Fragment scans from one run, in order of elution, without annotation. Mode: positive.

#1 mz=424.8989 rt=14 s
BEGIN PEAKS
- [381.031, 100]
- [96.921, 29]
- [232.900, 29]
- [226.959, 20]
- [220.937, 19]
- [199.992, 16]
- [382.030, 15]
- [288.921, 13]
- [218.918, 13]
- [222.871, 13]
END PEAKS

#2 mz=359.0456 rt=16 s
BEGIN PEAKS
- [359.046, 100]
- [269.049, 14]
- [301.038, 12]
- [315.053, 9]
- [287.057, 4]
- [178.009, 4]
- [255.035, 3]
- [204.026, 3]
- [313.047, 3]
- [235.909, 2]
END PEAKS

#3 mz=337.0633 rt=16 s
BEGIN PEAKS
- [337.064, 100]
- [279.060, 11]
- [204.027, 9]
- [203.076, 5]
- [233.053, 4]
- [247.069, 3]
- [261.050, 2]
- [138.053, 2]
- [221.088, 2]
- [235.074, 2]
END PEAKS

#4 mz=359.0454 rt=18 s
BEGIN PEAKS
- [359.045, 100]
- [269.049, 23]
- [204.026, 13]
- [199.992, 7]
- [287.057, 5]
- [301.034, 4]
- [315.065, 4]
- [255.037, 3]
- [257.053, 2]
- [313.005, 2]
END PEAKS

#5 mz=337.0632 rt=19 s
BEGIN PEAKS
- [337.065, 100]
- [204.025, 22]
- [279.056, 15]
- [132.004, 4]
- [203.079, 4]
- [247.066, 3]
- [233.052, 3]
- [146.020, 3]
- [217.061, 2]
- [275.068, 2]
END PEAKS

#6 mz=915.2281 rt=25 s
BEGIN PEAKS
- [623.137, 100]
- [331.052, 76]
- [624.137, 21]
- [337.065, 12]
- [332.053, 11]
- [625.138, 7]
- [629.155, 6]
- [349.059, 5]
- [333.055, 4]
END PEAKS

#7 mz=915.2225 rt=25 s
BEGIN PEAKS
- [623.137, 100]
- [331.052, 82]
- [624.142, 16]
- [337.065, 10]
- [332.052, 10]
- [349.061, 8]
- [625.146, 8]
- [315.081, 7]
- [287.058, 7]
- [333.055, 7]
END PEAKS

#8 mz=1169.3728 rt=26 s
BEGIN PEAKS
- [293.100, 100]
- [585.190, 16]
- [294.101, 10]
- [586.189, 5]
END PEAKS

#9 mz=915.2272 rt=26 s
BEGIN PEAKS
- [623.136, 100]
- [331.051, 90]
- [624.136, 17]
- [337.064, 13]
- [332.054, 12]
- [349.056, 10]
- [629.154, 9]
- [287.057, 7]
- [333.054, 7]
- [625.135, 6]
END PEAKS

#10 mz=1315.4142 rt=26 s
BEGIN PEAKS
- [293.099, 100]
- [585.189, 25]
- [877.271, 13]
- [294.099, 9]
- [586.186, 6]
- [1169.374, 5]
- [315.078, 5]
- [295.105, 4]
END PEAKS

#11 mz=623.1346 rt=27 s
BEGIN PEAKS
- [331.047, 100]
- [623.136, 69]
- [540.004, 27]
- [349.054, 20]
- [287.058, 18]
- [332.052, 11]
- [305.070, 11]
- [269.044, 7]
- [477.994, 7]
- [393.975, 6]
END PEAKS

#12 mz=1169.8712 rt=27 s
BEGIN PEAKS
- [293.100, 100]
- [585.192, 15]
- [294.104, 11]
END PEAKS

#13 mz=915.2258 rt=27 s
BEGIN PEAKS
- [623.138, 100]
- [331.050, 81]
- [624.137, 20]
- [332.053, 10]
- [349.058, 8]
- [629.152, 6]
- [625.137, 6]
- [337.063, 5]
- [293.101, 4]
END PEAKS

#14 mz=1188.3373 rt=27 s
BEGIN PEAKS
- [315.082, 100]
- [293.100, 39]
- [607.170, 29]
- [623.137, 24]
- [624.138, 13]
- [316.085, 10]
- [294.103, 8]
- [608.171, 6]
- [915.235, 6]
- [899.241, 5]
END PEAKS

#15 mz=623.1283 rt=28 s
BEGIN PEAKS
- [331.046, 100]
- [623.136, 57]
- [540.006, 22]
- [349.056, 19]
- [558.020, 13]
- [287.056, 12]
- [477.983, 10]
- [305.065, 10]
- [332.050, 9]
- [225.056, 7]
END PEAKS

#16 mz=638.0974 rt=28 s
BEGIN PEAKS
- [293.100, 100]
- [160.063, 30]
- [294.101, 24]
- [293.066, 14]
- [351.012, 11]
- [132.066, 10]
- [315.081, 9]
- [350.004, 9]
- [472.494, 9]
- [347.027, 6]
END PEAKS

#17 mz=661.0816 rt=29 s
BEGIN PEAKS
- [315.083, 100]
- [661.083, 69]
- [316.089, 27]
- [368.996, 16]
- [182.044, 10]
- [225.049, 9]
- [622.033, 8]
- [271.081, 8]
- [621.998, 8]
- [138.055, 7]
END PEAKS

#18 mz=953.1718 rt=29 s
BEGIN PEAKS
- [315.081, 100]
- [661.083, 95]
- [662.080, 31]
- [660.082, 29]
- [369.021, 10]
- [667.102, 10]
- [294.099, 10]
- [528.040, 10]
- [368.995, 9]
- [316.083, 9]
END PEAKS

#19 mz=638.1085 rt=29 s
BEGIN PEAKS
- [293.100, 100]
- [160.063, 11]
- [349.019, 10]
- [294.097, 7]
- [315.079, 4]
- [350.025, 4]
END PEAKS

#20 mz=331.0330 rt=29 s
BEGIN PEAKS
- [305.068, 100]
- [243.064, 49]
- [225.058, 43]
- [287.053, 41]
- [261.082, 19]
- [118.020, 17]
- [269.046, 17]
- [137.002, 16]
- [189.058, 15]
- [289.054, 15]
END PEAKS

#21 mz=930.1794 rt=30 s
BEGIN PEAKS
- [293.101, 100]
- [638.095, 28]
- [294.101, 22]
- [315.083, 22]
- [639.103, 15]
- [353.031, 12]
- [375.012, 9]
- [645.101, 9]
- [160.061, 7]
- [636.149, 6]
END PEAKS

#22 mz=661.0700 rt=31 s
BEGIN PEAKS
- [315.080, 100]
- [456.019, 13]
- [316.083, 11]
- [257.077, 11]
- [369.001, 9]
- [603.067, 7]
- [368.377, 7]
- [375.001, 7]
- [116.070, 6]
- [337.059, 6]
END PEAKS

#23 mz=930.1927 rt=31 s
BEGIN PEAKS
- [293.101, 100]
- [315.080, 15]
- [638.097, 14]
- [160.062, 10]
- [641.116, 6]
- [645.112, 6]
- [293.017, 4]
END PEAKS

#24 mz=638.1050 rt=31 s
BEGIN PEAKS
- [293.100, 100]
- [160.059, 52]
- [294.092, 15]
- [132.062, 8]
- [332.046, 8]
- [239.104, 8]
- [350.024, 8]
- [347.019, 7]
- [293.755, 7]
- [331.045, 5]
END PEAKS

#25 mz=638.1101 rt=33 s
BEGIN PEAKS
- [293.097, 100]
- [294.101, 30]
- [160.063, 17]
- [350.023, 6]
- [294.142, 4]
- [496.062, 4]
END PEAKS

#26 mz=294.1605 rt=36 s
BEGIN PEAKS
- [160.062, 100]
- [132.067, 36]
- [161.064, 8]
- [247.094, 5]
END PEAKS

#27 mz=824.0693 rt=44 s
BEGIN PEAKS
- [644.014, 100]
- [203.056, 34]
- [645.012, 27]
- [315.091, 19]
- [643.963, 15]
- [703.025, 7]
- [226.947, 6]
- [300.897, 6]
- [720.111, 5]
- [736.480, 5]
END PEAKS

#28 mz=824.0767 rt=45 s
BEGIN PEAKS
- [644.012, 100]
- [203.053, 66]
- [315.080, 32]
- [645.008, 12]
- [586.494, 8]
- [204.060, 7]
- [569.996, 7]
- [287.059, 6]
- [747.001, 6]
- [658.134, 6]
END PEAKS

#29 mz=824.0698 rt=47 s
BEGIN PEAKS
- [644.006, 100]
- [203.053, 45]
- [717.692, 7]
- [772.352, 7]
- [418.075, 6]
- [428.521, 6]
- [695.524, 6]
- [719.994, 6]
- [315.078, 5]
- [643.845, 5]
END PEAKS

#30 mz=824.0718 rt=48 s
BEGIN PEAKS
- [644.007, 100]
- [203.055, 48]
- [645.027, 24]
- [204.061, 11]
- [315.092, 7]
- [299.025, 7]
- [377.229, 7]
- [744.389, 5]
- [749.030, 5]
- [770.965, 5]
END PEAKS

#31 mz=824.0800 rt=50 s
BEGIN PEAKS
- [644.012, 100]
- [203.055, 58]
- [645.009, 16]
- [315.080, 9]
- [204.062, 7]
- [205.061, 7]
- [675.929, 7]
- [631.942, 7]
- [723.020, 7]
- [727.024, 7]
END PEAKS

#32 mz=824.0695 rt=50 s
BEGIN PEAKS
- [644.012, 100]
- [203.053, 27]
- [645.020, 22]
- [315.080, 9]
- [203.077, 8]
- [642.996, 7]
- [200.065, 6]
- [204.062, 6]
- [316.099, 6]
- [729.047, 4]
END PEAKS

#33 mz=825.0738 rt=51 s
BEGIN PEAKS
- [644.010, 100]
- [203.053, 30]
- [645.017, 18]
- [563.749, 8]
- [204.049, 7]
- [480.989, 7]
- [621.450, 7]
- [315.058, 7]
- [610.365, 7]
- [700.980, 6]
END PEAKS

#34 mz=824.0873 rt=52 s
BEGIN PEAKS
- [644.009, 100]
- [203.055, 51]
- [645.012, 38]
- [202.996, 13]
- [643.635, 9]
- [701.468, 8]
- [124.964, 8]
- [628.931, 8]
- [690.892, 8]
- [705.362, 8]
END PEAKS

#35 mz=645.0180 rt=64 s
BEGIN PEAKS
- [372.930, 100]
- [488.902, 87]
- [218.929, 82]
- [310.922, 74]
- [607.082, 74]
- [488.845, 72]
- [522.921, 62]
- [203.053, 59]
- [480.831, 59]
- [484.794, 59]
END PEAKS

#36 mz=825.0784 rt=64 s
BEGIN PEAKS
- [644.013, 100]
- [203.055, 57]
- [645.017, 31]
- [686.956, 11]
- [717.294, 11]
- [784.854, 10]
- [663.090, 9]
- [597.898, 9]
- [783.809, 9]
- [470.812, 8]
END PEAKS

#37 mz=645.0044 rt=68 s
BEGIN PEAKS
- [135.007, 100]
- [512.929, 79]
- [570.940, 65]
- [367.876, 62]
- [158.966, 58]
- [375.019, 58]
- [642.983, 58]
- [645.000, 58]
- [623.991, 54]
- [264.953, 52]
END PEAKS

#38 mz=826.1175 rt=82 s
BEGIN PEAKS
- [622.026, 100]
- [644.014, 84]
- [205.097, 31]
- [203.054, 23]
- [188.076, 20]
- [623.038, 20]
- [249.063, 12]
- [540.004, 11]
- [206.103, 8]
- [620.606, 7]
END PEAKS

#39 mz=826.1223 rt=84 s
BEGIN PEAKS
- [622.028, 100]
- [644.007, 76]
- [205.097, 52]
- [203.054, 38]
- [623.023, 34]
- [188.076, 22]
- [645.008, 16]
- [204.058, 15]
- [623.986, 12]
- [541.043, 11]
END PEAKS

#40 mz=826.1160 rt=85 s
BEGIN PEAKS
- [622.031, 100]
- [644.013, 60]
- [203.055, 33]
- [205.098, 32]
- [623.035, 26]
- [188.072, 22]
- [645.008, 15]
- [646.009, 9]
- [647.035, 9]
- [616.852, 7]
END PEAKS

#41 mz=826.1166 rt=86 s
BEGIN PEAKS
- [622.031, 100]
- [644.010, 71]
- [203.057, 28]
- [623.031, 28]
- [205.100, 25]
- [249.066, 22]
- [645.024, 22]
- [188.071, 21]
- [512.037, 12]
- [721.865, 11]
END PEAKS

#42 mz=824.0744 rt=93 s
BEGIN PEAKS
- [644.016, 100]
- [645.029, 31]
- [203.058, 29]
- [643.922, 11]
- [436.936, 10]
- [519.934, 10]
- [644.901, 9]
- [645.512, 9]
- [175.031, 8]
- [562.714, 8]
END PEAKS

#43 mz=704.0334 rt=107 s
BEGIN PEAKS
- [644.012, 100]
- [645.021, 29]
- [420.930, 10]
- [569.954, 8]
- [83.020, 7]
- [135.003, 7]
- [478.901, 7]
- [646.019, 6]
- [461.213, 6]
- [598.846, 5]
END PEAKS

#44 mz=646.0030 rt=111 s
BEGIN PEAKS
- [644.010, 100]
- [396.061, 15]
- [491.950, 10]
- [545.199, 10]
- [425.987, 9]
- [332.915, 8]
- [378.961, 8]
- [452.867, 7]
- [478.907, 6]
- [436.873, 6]
END PEAKS

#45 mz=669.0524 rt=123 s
BEGIN PEAKS
- [622.027, 100]
- [606.527, 13]
- [242.974, 12]
- [623.022, 12]
- [647.941, 10]
- [329.956, 10]
- [227.931, 9]
- [669.051, 9]
- [512.401, 9]
- [648.898, 9]
END PEAKS

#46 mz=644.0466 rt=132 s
BEGIN PEAKS
- [429.038, 100]
- [602.030, 65]
- [419.046, 63]
- [359.019, 58]
- [557.808, 56]
- [352.203, 54]
- [506.947, 54]
- [583.728, 52]
- [466.889, 50]
- [511.960, 50]
END PEAKS

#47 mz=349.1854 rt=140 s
BEGIN PEAKS
- [349.183, 100]
- [302.054, 11]
- [261.740, 8]
- [329.113, 8]
- [304.978, 7]
- [210.898, 6]
- [172.956, 6]
- [260.958, 5]
- [222.881, 4]
END PEAKS

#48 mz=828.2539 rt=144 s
BEGIN PEAKS
- [828.252, 100]
- [644.015, 36]
- [811.071, 20]
- [818.243, 16]
- [211.144, 15]
- [668.518, 14]
- [793.202, 14]
- [822.585, 13]
- [811.393, 13]
- [745.605, 12]
END PEAKS

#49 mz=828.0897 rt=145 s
BEGIN PEAKS
- [828.083, 100]
- [792.735, 24]
- [807.278, 23]
- [818.813, 21]
- [373.179, 20]
- [645.034, 20]
- [204.058, 19]
- [435.435, 17]
- [163.088, 16]
- [217.079, 15]
END PEAKS

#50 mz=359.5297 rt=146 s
BEGIN PEAKS
- [120.080, 100]
- [254.161, 47]
- [305.168, 32]
- [210.123, 31]
- [272.157, 25]
- [322.190, 21]
- [209.140, 14]
- [342.100, 13]
- [293.219, 13]
- [329.684, 12]
END PEAKS

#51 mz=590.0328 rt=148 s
BEGIN PEAKS
- [585.777, 100]
- [585.528, 86]
- [590.035, 73]
- [240.138, 68]
- [382.179, 57]
- [568.814, 50]
- [586.028, 50]
- [337.150, 49]
- [497.201, 43]
- [539.613, 34]
END PEAKS

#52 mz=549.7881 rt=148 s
BEGIN PEAKS
- [549.787, 100]
- [296.157, 24]
- [324.149, 15]
- [110.072, 14]
- [453.188, 11]
- [339.135, 7]
- [537.803, 7]
- [435.181, 7]
- [452.004, 7]
- [220.926, 6]
END PEAKS

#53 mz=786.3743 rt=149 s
BEGIN PEAKS
- [786.368, 100]
- [780.029, 15]
- [568.822, 15]
- [268.131, 12]
- [783.214, 12]
- [524.899, 11]
- [670.310, 11]
- [294.019, 11]
- [709.664, 11]
- [650.342, 10]
END PEAKS

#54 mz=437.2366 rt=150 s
BEGIN PEAKS
- [322.861, 100]
- [364.195, 100]
- [235.067, 91]
- [264.820, 88]
- [369.999, 84]
- [235.012, 81]
- [159.089, 78]
- [294.878, 72]
- [394.257, 66]
- [152.071, 63]
END PEAKS

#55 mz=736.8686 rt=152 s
BEGIN PEAKS
- [182.083, 100]
- [239.106, 60]
- [136.077, 56]
- [202.083, 27]
- [268.128, 21]
- [145.060, 20]
- [733.842, 20]
- [165.054, 18]
- [715.559, 17]
- [497.200, 17]
END PEAKS

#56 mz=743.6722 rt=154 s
BEGIN PEAKS
- [743.675, 100]
- [274.092, 23]
- [240.135, 19]
- [578.304, 16]
- [337.174, 14]
- [738.020, 14]
- [680.348, 14]
- [738.566, 13]
- [497.164, 11]
- [374.005, 10]
END PEAKS

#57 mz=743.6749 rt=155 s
BEGIN PEAKS
- [743.676, 100]
- [737.658, 16]
- [680.344, 15]
- [737.998, 12]
- [680.854, 10]
- [337.158, 8]
- [681.354, 8]
- [738.328, 8]
- [497.197, 7]
- [578.301, 7]
END PEAKS

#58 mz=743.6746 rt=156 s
BEGIN PEAKS
- [743.674, 100]
- [737.993, 17]
- [680.841, 10]
- [680.350, 10]
- [737.665, 7]
- [723.264, 7]
- [337.141, 7]
- [497.201, 7]
- [738.334, 6]
- [240.134, 6]
END PEAKS

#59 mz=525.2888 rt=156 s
BEGIN PEAKS
- [525.293, 100]
- [330.872, 14]
- [454.847, 14]
- [400.964, 13]
- [169.134, 12]
- [342.035, 12]
- [478.920, 12]
- [501.990, 10]
- [284.124, 10]
- [461.182, 8]
END PEAKS

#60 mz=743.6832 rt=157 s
BEGIN PEAKS
- [740.361, 100]
- [378.685, 97]
- [421.476, 95]
- [737.997, 93]
- [740.531, 87]
- [294.190, 75]
- [651.832, 75]
- [729.421, 75]
- [240.145, 71]
- [726.278, 71]
END PEAKS

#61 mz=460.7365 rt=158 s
BEGIN PEAKS
- [263.144, 100]
- [264.142, 16]
- [350.172, 11]
- [314.657, 10]
- [451.739, 10]
- [378.194, 10]
- [120.082, 10]
- [171.082, 10]
- [452.231, 9]
- [117.062, 9]
END PEAKS

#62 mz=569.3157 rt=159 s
BEGIN PEAKS
- [569.314, 100]
- [540.764, 21]
- [297.188, 17]
- [173.127, 14]
- [364.911, 14]
- [516.350, 13]
- [464.695, 12]
- [200.145, 11]
- [201.124, 11]
- [226.124, 11]
END PEAKS

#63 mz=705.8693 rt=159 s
BEGIN PEAKS
- [644.008, 100]
- [420.231, 16]
- [201.125, 16]
- [274.094, 16]
- [543.027, 16]
- [635.837, 14]
- [703.906, 13]
- [632.003, 12]
- [91.038, 12]
- [428.249, 12]
END PEAKS

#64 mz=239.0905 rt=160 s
BEGIN PEAKS
- [239.091, 100]
- [120.081, 13]
- [192.102, 8]
- [196.099, 5]
- [202.943, 4]
- [206.004, 3]
END PEAKS

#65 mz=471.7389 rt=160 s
BEGIN PEAKS
- [86.096, 100]
- [132.102, 96]
- [324.145, 38]
- [195.089, 14]
- [110.071, 13]
- [435.178, 13]
- [326.162, 12]
- [296.150, 11]
- [350.154, 11]
- [133.097, 10]
END PEAKS

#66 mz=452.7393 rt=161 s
BEGIN PEAKS
- [263.141, 100]
- [370.202, 20]
- [452.737, 17]
- [350.175, 12]
- [264.141, 9]
- [361.192, 8]
- [370.699, 7]
- [443.728, 7]
- [361.699, 5]
- [254.166, 5]
END PEAKS

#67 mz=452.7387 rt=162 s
BEGIN PEAKS
- [263.144, 100]
- [370.208, 21]
- [361.209, 21]
- [264.140, 20]
- [312.663, 18]
- [362.192, 14]
- [120.084, 14]
- [212.141, 13]
- [310.088, 12]
- [198.142, 11]
END PEAKS

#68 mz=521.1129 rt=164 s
BEGIN PEAKS
- [521.112, 100]
- [345.076, 25]
- [232.985, 21]
- [347.083, 14]
- [204.087, 13]
- [461.063, 13]
- [123.116, 13]
- [220.018, 12]
- [290.944, 11]
- [429.955, 11]
END PEAKS

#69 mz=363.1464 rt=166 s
BEGIN PEAKS
- [159.117, 100]
- [361.239, 15]
- [281.120, 10]
- [256.137, 10]
- [239.071, 9]
- [141.018, 9]
- [144.091, 8]
- [301.144, 8]
- [135.086, 8]
- [194.998, 8]
END PEAKS

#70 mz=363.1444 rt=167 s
BEGIN PEAKS
- [159.120, 100]
- [363.146, 38]
- [159.174, 14]
- [185.117, 14]
- [231.075, 13]
- [97.023, 13]
- [213.129, 11]
- [202.107, 10]
- [154.000, 10]
- [247.139, 10]
END PEAKS

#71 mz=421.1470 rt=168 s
BEGIN PEAKS
- [421.150, 100]
- [245.114, 48]
- [403.143, 12]
- [159.040, 10]
- [242.930, 10]
- [165.023, 9]
- [255.111, 9]
- [221.126, 9]
- [284.982, 9]
- [246.129, 8]
END PEAKS

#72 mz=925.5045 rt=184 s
BEGIN PEAKS
- [819.808, 100]
- [886.522, 72]
- [702.585, 50]
- [787.457, 49]
- [228.136, 42]
- [898.039, 39]
- [877.978, 37]
- [788.449, 35]
- [713.200, 33]
- [714.406, 33]
END PEAKS

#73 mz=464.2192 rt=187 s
BEGIN PEAKS
- [464.218, 100]
- [297.125, 27]
- [288.163, 11]
- [298.125, 5]
- [404.193, 4]
- [289.167, 4]
- [391.192, 3]
- [249.183, 2]
- [410.131, 2]
- [302.129, 2]
END PEAKS

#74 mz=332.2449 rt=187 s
BEGIN PEAKS
- [332.246, 100]
- [85.025, 12]
- [270.106, 11]
- [311.041, 10]
- [145.104, 9]
- [311.000, 7]
- [313.117, 7]
- [201.867, 7]
- [145.047, 6]
- [229.024, 6]
END PEAKS

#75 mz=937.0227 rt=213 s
BEGIN PEAKS
- [129.102, 100]
- [120.081, 51]
- [86.097, 40]
- [934.806, 39]
- [258.148, 37]
- [160.098, 35]
- [159.093, 33]
- [217.085, 32]
- [927.874, 30]
- [169.100, 29]
END PEAKS

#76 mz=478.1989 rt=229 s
BEGIN PEAKS
- [478.195, 100]
- [450.210, 50]
- [297.126, 34]
- [461.187, 24]
- [299.134, 23]
- [460.192, 22]
- [227.126, 13]
- [359.170, 13]
- [269.131, 11]
- [310.132, 11]
END PEAKS

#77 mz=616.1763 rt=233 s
BEGIN PEAKS
- [616.177, 100]
- [557.164, 16]
- [614.181, 7]
- [558.164, 6]
- [498.145, 5]
- [475.986, 1]
- [559.167, 1]
- [555.170, 1]
- [496.155, 1]
- [599.221, 1]
END PEAKS

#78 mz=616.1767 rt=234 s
BEGIN PEAKS
- [616.177, 100]
- [557.163, 11]
- [614.181, 7]
- [498.147, 5]
- [558.166, 4]
- [499.154, 3]
- [555.164, 1]
- [559.167, 1]
- [543.154, 1]
- [485.142, 1]
END PEAKS

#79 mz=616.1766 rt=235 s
BEGIN PEAKS
- [616.176, 100]
- [557.164, 21]
- [498.150, 9]
- [558.167, 8]
- [614.182, 8]
- [499.152, 3]
- [559.169, 2]
- [555.171, 1]
- [496.156, 1]
END PEAKS

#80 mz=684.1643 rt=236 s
BEGIN PEAKS
- [656.169, 100]
- [657.172, 34]
- [614.627, 18]
- [521.136, 17]
- [638.140, 17]
- [595.169, 15]
- [493.749, 15]
- [639.701, 14]
- [626.161, 14]
- [646.140, 14]
END PEAKS

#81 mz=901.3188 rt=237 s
BEGIN PEAKS
- [616.177, 100]
- [617.180, 58]
- [614.181, 13]
- [618.181, 12]
- [901.308, 4]
- [615.198, 4]
END PEAKS

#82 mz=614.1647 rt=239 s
BEGIN PEAKS
- [557.162, 100]
- [614.170, 52]
- [498.152, 36]
- [558.168, 34]
- [499.149, 15]
- [559.171, 11]
- [572.156, 8]
- [528.159, 7]
- [556.173, 5]
- [496.153, 5]
END PEAKS

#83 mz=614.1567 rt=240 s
BEGIN PEAKS
- [557.163, 100]
- [558.165, 59]
- [498.148, 45]
- [572.150, 14]
- [557.114, 11]
- [499.172, 10]
- [559.164, 8]
- [497.143, 8]
- [485.138, 8]
- [573.145, 6]
END PEAKS

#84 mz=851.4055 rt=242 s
BEGIN PEAKS
- [437.195, 100]
- [801.660, 29]
- [120.082, 27]
- [831.596, 23]
- [829.792, 22]
- [849.772, 20]
- [846.393, 19]
- [848.589, 18]
- [682.352, 17]
- [829.591, 17]
END PEAKS

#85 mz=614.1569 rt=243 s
BEGIN PEAKS
- [557.165, 100]
- [558.164, 44]
- [572.144, 37]
- [498.159, 19]
- [287.134, 18]
- [559.173, 15]
- [573.154, 15]
- [494.192, 13]
- [555.171, 13]
- [513.132, 11]
END PEAKS

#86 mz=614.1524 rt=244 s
BEGIN PEAKS
- [557.163, 100]
- [572.149, 47]
- [558.166, 24]
- [611.327, 14]
- [527.155, 11]
- [287.144, 11]
- [299.136, 11]
- [420.489, 10]
- [610.451, 10]
- [498.136, 9]
END PEAKS

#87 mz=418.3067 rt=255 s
BEGIN PEAKS
- [418.310, 100]
- [416.309, 20]
- [359.763, 10]
- [341.287, 10]
- [76.040, 9]
- [367.199, 9]
- [228.982, 9]
- [308.945, 9]
- [353.274, 8]
- [415.234, 8]
END PEAKS

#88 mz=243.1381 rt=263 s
BEGIN PEAKS
- [243.137, 100]
- [136.121, 16]
- [226.216, 11]
- [132.873, 11]
- [133.975, 11]
- [156.888, 9]
- [162.966, 8]
- [228.897, 7]
END PEAKS

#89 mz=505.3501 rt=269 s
BEGIN PEAKS
- [505.357, 100]
- [460.565, 17]
- [313.784, 15]
- [247.169, 13]
- [306.026, 12]
- [250.937, 11]
- [463.365, 11]
- [198.189, 10]
- [386.791, 10]
- [488.342, 10]
END PEAKS

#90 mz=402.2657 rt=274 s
BEGIN PEAKS
- [402.267, 100]
- [356.264, 28]
- [115.964, 21]
- [369.004, 11]
- [343.241, 11]
- [210.074, 10]
- [283.270, 10]
- [100.119, 10]
- [143.017, 9]
- [293.257, 9]
END PEAKS

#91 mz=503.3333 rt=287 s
BEGIN PEAKS
- [503.331, 100]
- [423.210, 50]
- [283.184, 31]
- [178.058, 20]
- [501.315, 15]
- [425.207, 14]
- [165.996, 13]
- [389.319, 13]
- [429.174, 13]
- [374.199, 12]
END PEAKS

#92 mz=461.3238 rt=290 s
BEGIN PEAKS
- [461.323, 100]
- [427.321, 23]
- [459.317, 22]
- [95.087, 15]
- [283.125, 10]
- [173.141, 9]
- [419.355, 9]
- [445.328, 9]
- [459.232, 9]
- [326.257, 8]
END PEAKS

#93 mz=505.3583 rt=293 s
BEGIN PEAKS
- [505.354, 100]
- [503.338, 35]
- [283.188, 24]
- [340.257, 17]
- [245.155, 12]
- [319.215, 12]
- [302.914, 11]
- [339.255, 11]
- [489.357, 11]
- [459.229, 10]
END PEAKS

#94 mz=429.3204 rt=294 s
BEGIN PEAKS
- [429.319, 100]
- [311.293, 32]
- [375.333, 16]
- [238.018, 12]
- [363.341, 12]
- [277.954, 12]
- [195.976, 9]
- [130.052, 9]
- [137.138, 8]
- [312.272, 8]
END PEAKS

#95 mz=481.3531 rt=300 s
BEGIN PEAKS
- [481.350, 100]
- [339.253, 13]
- [465.362, 13]
- [479.356, 7]
- [429.331, 6]
- [467.380, 5]
- [279.229, 5]
- [99.082, 5]
- [321.239, 4]
- [424.354, 4]
END PEAKS

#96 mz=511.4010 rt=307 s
BEGIN PEAKS
- [509.382, 100]
- [491.375, 19]
- [339.257, 17]
- [339.286, 15]
- [473.373, 15]
- [508.368, 12]
- [493.388, 11]
- [251.197, 9]
- [492.379, 9]
- [307.267, 9]
END PEAKS

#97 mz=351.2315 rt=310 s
BEGIN PEAKS
- [329.165, 100]
- [351.235, 68]
- [311.152, 44]
- [331.303, 36]
- [203.022, 33]
- [199.002, 25]
- [199.026, 20]
- [331.159, 20]
- [349.273, 20]
- [310.147, 19]
END PEAKS

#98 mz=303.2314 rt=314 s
BEGIN PEAKS
- [303.234, 100]
- [287.248, 7]
- [227.183, 5]
- [149.133, 5]
- [85.100, 4]
- [159.118, 4]
- [243.081, 4]
- [287.221, 4]
- [256.269, 4]
- [177.130, 3]
END PEAKS

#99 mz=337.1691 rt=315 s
BEGIN PEAKS
- [337.171, 100]
- [335.153, 19]
- [185.012, 18]
- [239.056, 15]
- [181.054, 13]
- [211.027, 12]
- [225.046, 12]
- [189.008, 12]
- [199.005, 11]
- [172.992, 10]
END PEAKS

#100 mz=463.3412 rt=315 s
BEGIN PEAKS
- [463.340, 100]
- [183.101, 72]
- [461.323, 16]
- [303.235, 15]
- [239.163, 13]
- [211.135, 8]
- [461.362, 7]
- [275.196, 7]
- [413.352, 6]
- [237.146, 6]
END PEAKS

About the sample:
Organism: Homo sapiens
Acquired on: maXis
Study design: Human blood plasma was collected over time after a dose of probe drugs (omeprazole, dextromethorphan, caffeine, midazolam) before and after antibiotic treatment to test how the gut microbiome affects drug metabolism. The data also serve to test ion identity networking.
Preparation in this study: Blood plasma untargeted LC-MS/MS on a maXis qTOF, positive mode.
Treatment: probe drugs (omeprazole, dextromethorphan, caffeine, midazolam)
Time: 030 min after dosing
Clinical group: before antibiotics
Method: LC-MS/MS positive mode maXis
Material: blood plasma
Study: INN - Drug Metabolism Blood
